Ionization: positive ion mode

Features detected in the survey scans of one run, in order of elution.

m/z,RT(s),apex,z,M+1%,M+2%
346.290,604,5.8e1,1,28,-
153.950,604,3.3e1,-,-,-
141.958,605,6.6e1,-,-,-
390.313,606,3.2e1,-,-,-
337.236,607,3.0e1,-,-,-
135.115,608,3.3e1,-,-,-
159.964,609,3.0e1,-,-,-
151.950,610,5.3e1,-,-,-
182.964,612,3.6e1,-,-,-
154.990,612,3.2e1,-,-,-
151.948,612,4.1e1,-,-,-
186.956,614,7.6e1,-,-,-
169.973,615,3.0e1,-,-,-
130.006,615,7.1e1,-,-,-
346.288,616,4.5e1,-,-,-
184.979,617,2.9e1,-,-,-
151.948,618,4.7e1,-,-,-
100.506,622,3.1e1,-,-,-
346.290,622,3.9e1,-,-,-
103.504,623,3.7e1,-,-,-
149.952,623,7.3e1,-,-,-
121.957,626,3.2e1,-,-,-
354.275,628,6.9e1,-,-,-
154.988,628,4.1e1,-,-,-
115.961,628,3.1e1,-,-,-
111.982,631,3.1e1,-,-,-
169.971,631,2.9e1,-,-,-
154.989,636,3.6e1,-,-,-
184.983,636,3.1e1,-,-,-
186.959,637,7.8e1,-,-,-
154.984,638,4.3e1,-,-,-
111.521,639,2.8e1,-,-,-
139.985,643,4.2e1,-,-,-
368.289,643,3.4e1,-,-,-
128.950,644,5.7e1,-,-,-
154.988,644,3.6e1,-,-,-
354.277,645,6.3e1,-,-,-
102.012,645,2.9e1,-,-,-
103.504,646,3.7e1,-,-,-
368.289,647,3.0e1,-,-,-
354.280,647,6.1e1,-,-,-
434.212,648,2.9e1,-,-,-
154.985,648,3.7e1,-,-,-
153.949,648,3.6e1,-,-,-
110.016,650,5.8e1,-,-,-
115.963,650,3.0e1,-,-,-
184.979,651,3.5e1,-,-,-
171.981,651,3.0e1,-,-,-
184.985,655,3.0e1,-,-,-
154.983,656,3.8e1,-,-,-
130.965,657,4.8e1,-,-,-
154.986,658,3.1e1,-,-,-
141.955,658,5.3e1,-,-,-
153.947,660,4.4e1,-,-,-
130.963,663,4.6e1,-,-,-
128.949,664,4.6e1,-,-,-
139.985,665,4.6e1,-,-,-
115.963,665,3.4e1,-,-,-
141.956,666,5.3e1,-,-,-
186.958,668,6.8e1,-,-,-
184.981,669,4.1e1,-,-,-
154.986,670,3.7e1,-,-,-
154.990,671,3.2e1,-,-,-
101.068,672,3.1e1,-,-,-
101.071,675,3.6e1,-,-,-
103.504,676,3.6e1,-,-,-
143.961,677,2.9e1,-,-,-
139.988,679,4.1e1,-,-,-
154.986,679,2.9e1,-,-,-
335.277,681,3.1e1,-,-,-
125.962,681,2.9e1,-,-,-
186.953,682,5.8e1,-,-,-
154.982,682,3.3e1,-,-,-
139.985,682,4.2e1,-,-,-
186.959,684,6.9e1,-,-,-
139.988,684,4.2e1,-,-,-
141.958,687,5.8e1,-,-,-
128.949,687,4.4e1,-,-,-
190.976,687,2.9e1,-,-,-
335.274,688,3.5e1,-,-,-
153.948,694,4.4e1,-,-,-
130.963,694,5.1e1,-,-,-
102.012,694,3.2e1,-,-,-
139.985,695,4.9e1,-,-,-
139.922,695,2.9e1,-,-,-
186.955,696,6.0e1,-,-,-
335.268,696,3.7e1,-,-,-
184.982,698,4.3e1,-,-,-
186.957,700,6.5e1,-,-,-
141.956,701,4.7e1,-,-,-
186.962,703,6.4e1,-,-,-
153.950,703,4.2e1,-,-,-
498.394,703,3.0e1,-,-,-
140.995,703,2.8e1,-,-,-
440.346,704,5.4e1,-,-,-
186.955,705,5.7e1,-,-,-
115.963,706,3.2e1,-,-,-
335.272,709,6.0e1,-,-,-
396.321,709,4.8e1,-,-,-
401.279,710,2.9e1,-,-,-
616.446,710,3.5e1,-,-,-
498.392,711,4.5e1,-,-,-
529.406,711,3.5e1,-,-,-
542.410,711,3.4e1,-,-,-
121.957,711,3.2e1,-,-,-
171.984,712,2.9e1,-,-,-
143.958,712,2.9e1,-,-,-
423.327,713,4.1e1,-,-,-
291.246,713,3.5e1,-,-,-
467.353,713,2.9e1,-,-,-
572.427,714,6.5e1,-,-,-
401.279,714,3.0e1,-,-,-
396.322,715,4.8e1,-,-,-
441.348,715,3.2e1,-,-,-
529.405,716,3.4e1,-,-,-
467.346,716,3.0e1,-,-,-
141.959,717,4.7e1,-,-,-
410.336,717,5.0e1,-,-,-
366.312,717,4.3e1,-,-,-
441.357,717,3.6e1,-,-,-
186.954,718,5.6e1,-,-,-
410.340,718,4.8e1,-,-,-
153.947,719,4.5e1,-,-,-
528.398,720,9.6e1,-,-,-
139.926,720,3.0e1,-,-,-
586.442,720,2.9e1,-,-,-
121.957,721,3.8e1,-,-,-
572.420,721,8.0e1,-,-,-
140.993,722,3.1e1,-,-,-
423.323,723,3.9e1,-,-,-
441.356,723,3.4e1,-,-,-
115.962,723,3.3e1,-,-,-
182.954,723,3.2e1,-,-,-
424.353,723,2.8e1,-,-,-
335.269,724,6.2e1,-,-,-
485.389,724,5.2e1,-,-,-
396.326,725,5.9e1,1,29,-
380.321,725,3.1e1,-,-,-
143.961,725,3.4e1,-,-,-
154.982,727,3.0e1,-,-,-
336.284,727,2.9e1,-,-,-
184.982,727,5.8e1,-,-,-
141.957,727,5.2e1,-,-,-
396.319,728,6.1e1,-,-,-
445.310,728,3.7e1,-,-,-
366.316,729,5.4e1,-,-,-
153.951,729,4.5e1,-,-,-
573.427,729,3.4e1,-,-,-
130.963,730,3.4e1,-,-,-
542.417,730,5.3e1,-,-,-
380.319,730,4.0e1,-,-,-
586.436,730,3.3e1,-,-,-
153.948,731,4.7e1,-,-,-
101.069,731,4.0e1,-,-,-
572.426,731,9.0e1,-,-,-
380.312,731,3.4e1,-,-,-
424.346,731,3.1e1,-,-,-
401.278,732,5.3e1,-,-,-
616.449,732,5.2e1,-,-,-
423.322,732,4.7e1,-,-,-
573.422,732,3.6e1,-,-,-
528.400,733,1.3e2,-,-,-
484.374,734,1.6e2,-,-,-
529.403,734,5.1e1,-,-,-
454.366,735,6.8e1,-,-,-
366.312,735,6.0e1,-,-,-
410.337,735,7.1e1,-,-,-
600.460,735,3.1e1,-,-,-
440.348,736,1.4e2,-,-,-
485.375,736,5.2e1,-,-,-
380.321,736,4.6e1,-,-,-
468.374,736,2.9e1,-,-,-
396.324,737,7.3e1,-,-,-
335.269,737,6.7e1,1,33,-
423.327,737,5.2e1,-,-,-
291.245,737,2.8e1,-,-,-
140.992,737,2.8e1,-,-,-
441.354,737,5.0e1,-,-,-
277.175,738,3.2e1,-,-,-
556.428,738,3.0e1,-,-,-
335.273,739,7.1e1,-,-,-
110.016,742,5.3e1,-,-,-
143.958,742,3.5e1,-,-,-
153.949,743,4.4e1,-,-,-
277.175,743,4.8e1,-,-,-
130.006,744,4.6e1,-,-,-
556.427,745,3.7e1,-,-,-
440.347,745,6.5e1,-,-,-
528.400,746,6.0e1,-,-,-
143.963,746,3.7e1,-,-,-
115.964,747,4.2e1,-,-,-
153.951,748,5.7e1,-,-,-
396.324,749,4.4e1,-,-,-
556.436,749,3.4e1,-,-,-
141.982,749,3.6e1,-,-,-
149.021,750,9.2e1,-,-,-
380.318,750,3.1e1,-,-,-
190.977,750,3.1e1,-,-,-
186.964,752,6.1e1,-,-,-
468.374,752,4.8e1,-,-,-
